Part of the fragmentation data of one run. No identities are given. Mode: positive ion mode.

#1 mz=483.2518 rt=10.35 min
{"peak_list": [[121.062, 78], [123.041, 421], [125.019, 140], [137.057, 168], [138.063, 78], [139.073, 68], [163.072, 104], [165.053, 84], [177.089, 75], [179.067, 215], [179.103, 166], [181.082, 177], [193.081, 187], [195.097, 155], [197.077, 160], [207.099, 106], [209.075, 172], [221.113, 163], [223.091, 191], [235.099, 74], [235.129, 144], [237.108, 277], [239.123, 70], [251.122, 96], [253.100, 169], [253.139, 86], [255.119, 160], [275.159, 72], [279.119, 73], [279.154, 113], [293.134, 79], [293.165, 77], [295.150, 175], [351.173, 198], [423.233, 76], [481.260, 999]]}

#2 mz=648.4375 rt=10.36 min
{"peak_list": [[123.040, 10], [137.055, 8], [158.965, 8], [179.066, 10], [181.080, 12], [195.097, 10], [197.078, 11], [209.078, 8], [211.093, 6], [223.091, 6], [237.108, 6], [253.105, 6], [255.118, 11], [267.120, 11], [271.116, 6], [295.151, 5], [327.140, 6], [329.155, 11], [343.170, 5], [367.171, 5], [385.183, 5], [585.516, 10], [630.911, 6], [631.167, 5], [631.404, 5], [645.342, 5], [645.533, 12], [646.536, 6], [648.437, 999]]}

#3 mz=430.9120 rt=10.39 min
{"peak_list": [[90.976, 597], [123.040, 223], [139.069, 54], [158.962, 999], [165.046, 55], [165.083, 58], [177.089, 53], [181.079, 68], [183.057, 40], [195.100, 40], [197.078, 76], [209.075, 125], [213.103, 41], [221.109, 49], [223.093, 124], [224.096, 53], [226.948, 267], [235.127, 42], [236.137, 37], [237.107, 37], [255.119, 61], [267.118, 47], [268.122, 41], [295.115, 44], [313.122, 44], [375.211, 51], [375.248, 40], [375.323, 51], [415.263, 37], [428.233, 73], [429.222, 62], [429.265, 49], [429.314, 179]]}

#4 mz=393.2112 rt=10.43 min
{"peak_list": [[123.039, 50], [125.021, 28], [137.059, 35], [137.098, 23], [177.087, 38], [179.068, 59], [181.081, 46], [191.066, 23], [193.081, 59], [195.097, 23], [197.078, 25], [205.081, 34], [207.096, 50], [209.077, 27], [221.111, 28], [223.090, 61], [237.107, 74], [261.145, 25], [275.159, 33], [277.173, 24], [279.122, 28], [279.151, 26], [291.152, 25], [309.165, 25], [319.185, 35], [323.144, 32], [333.196, 65], [334.206, 26], [335.145, 37], [335.175, 69], [335.213, 29], [390.260, 33], [391.196, 90], [391.234, 108], [391.317, 24], [393.207, 999]]}

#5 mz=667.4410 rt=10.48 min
{"peak_list": [[123.040, 137], [137.057, 68], [158.964, 71], [181.082, 76], [193.079, 46], [195.097, 74], [197.078, 53], [200.950, 53], [207.097, 31], [209.075, 41], [211.092, 51], [221.114, 42], [226.948, 59], [237.108, 81], [249.111, 29], [251.123, 29], [253.105, 33], [255.117, 47], [271.115, 32], [285.128, 42], [309.128, 33], [329.158, 49], [351.178, 35], [353.183, 30], [369.181, 31], [648.102, 159], [648.437, 133], [648.775, 60], [649.095, 34], [665.431, 39], [665.524, 41], [667.446, 999]]}

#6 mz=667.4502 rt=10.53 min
{"peak_list": [[123.042, 28], [137.058, 16], [158.963, 24], [164.079, 9], [179.066, 11], [181.085, 14], [183.061, 10], [193.083, 11], [195.098, 17], [197.078, 24], [200.951, 19], [207.099, 9], [209.077, 15], [221.115, 11], [226.951, 24], [237.110, 15], [251.124, 13], [253.104, 15], [255.118, 13], [265.103, 10], [293.139, 15], [295.150, 10], [329.152, 9], [341.158, 11], [367.170, 10], [369.182, 9], [381.186, 9], [648.102, 22], [648.449, 9], [648.769, 9], [665.350, 11], [665.453, 15], [665.504, 10], [667.449, 999]]}

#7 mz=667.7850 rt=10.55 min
{"peak_list": [[123.040, 20], [137.056, 11], [158.963, 8], [164.081, 6], [179.068, 6], [181.082, 14], [193.084, 8], [195.098, 5], [197.074, 15], [200.950, 6], [209.079, 7], [211.091, 9], [221.113, 6], [223.093, 6], [226.949, 15], [237.110, 16], [239.089, 6], [255.116, 8], [265.103, 6], [293.134, 6], [295.151, 11], [307.151, 6], [329.153, 8], [367.171, 5], [648.438, 6], [665.313, 6], [667.786, 999]]}

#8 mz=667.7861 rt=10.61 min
{"peak_list": [[123.041, 6], [137.057, 7], [158.964, 6], [193.083, 5], [195.097, 6], [197.078, 5], [209.077, 5], [226.949, 6], [255.121, 6], [667.785, 999]]}

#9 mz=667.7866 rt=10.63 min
{"peak_list": [[123.041, 12], [137.058, 7], [181.082, 7], [193.083, 6], [197.076, 10], [226.948, 8], [237.108, 9], [667.786, 999]]}

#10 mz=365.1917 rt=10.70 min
{"peak_list": [[90.976, 999], [121.063, 125], [123.041, 320], [123.079, 94], [158.962, 511], [163.072, 73], [181.085, 118], [184.885, 97], [191.067, 90], [193.082, 386], [195.097, 148], [203.102, 77], [209.078, 227], [219.096, 77], [221.114, 81], [223.090, 111], [226.950, 259], [235.109, 62], [235.130, 90], [237.108, 225], [249.108, 93], [251.089, 80], [265.136, 83], [277.137, 83], [279.116, 66], [279.153, 68], [295.114, 131], [305.134, 148], [305.212, 80], [307.148, 167], [309.163, 65], [335.181, 78], [363.176, 299], [363.252, 119], [363.293, 67], [365.189, 289]]}

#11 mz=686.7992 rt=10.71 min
{"peak_list": [[123.040, 44], [137.055, 31], [158.963, 15], [164.080, 16], [181.083, 19], [193.081, 20], [195.096, 16], [197.077, 29], [209.078, 16], [211.092, 14], [223.091, 12], [237.111, 28], [251.087, 14], [251.124, 12], [253.103, 26], [255.122, 19], [267.117, 15], [311.142, 14], [323.140, 17], [325.160, 12], [329.157, 25], [341.155, 13], [353.195, 13], [367.172, 17], [369.186, 13], [385.180, 13], [667.452, 34], [667.782, 40], [668.117, 29], [670.944, 18], [671.190, 20], [683.581, 17], [683.635, 13], [686.798, 999]]}

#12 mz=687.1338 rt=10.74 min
{"peak_list": [[123.041, 26], [137.058, 15], [179.066, 13], [181.082, 17], [183.060, 8], [193.081, 9], [195.099, 11], [197.077, 10], [209.076, 13], [211.092, 10], [237.110, 11], [239.122, 8], [253.102, 7], [253.141, 7], [267.115, 6], [311.145, 14], [329.155, 15], [341.154, 7], [343.169, 8], [369.185, 8], [381.189, 6], [599.527, 6], [667.447, 14], [667.782, 14], [668.115, 6], [683.550, 6], [684.553, 6], [685.357, 17], [685.435, 44], [685.567, 20], [685.620, 12], [687.133, 999]]}

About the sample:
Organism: Mus musculus
Acquired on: maXis
Preparation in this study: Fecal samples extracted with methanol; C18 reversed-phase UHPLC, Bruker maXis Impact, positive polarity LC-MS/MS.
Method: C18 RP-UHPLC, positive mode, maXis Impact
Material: feces
Extract: methanol
Dataset: SEED Mouse Fecal
Repository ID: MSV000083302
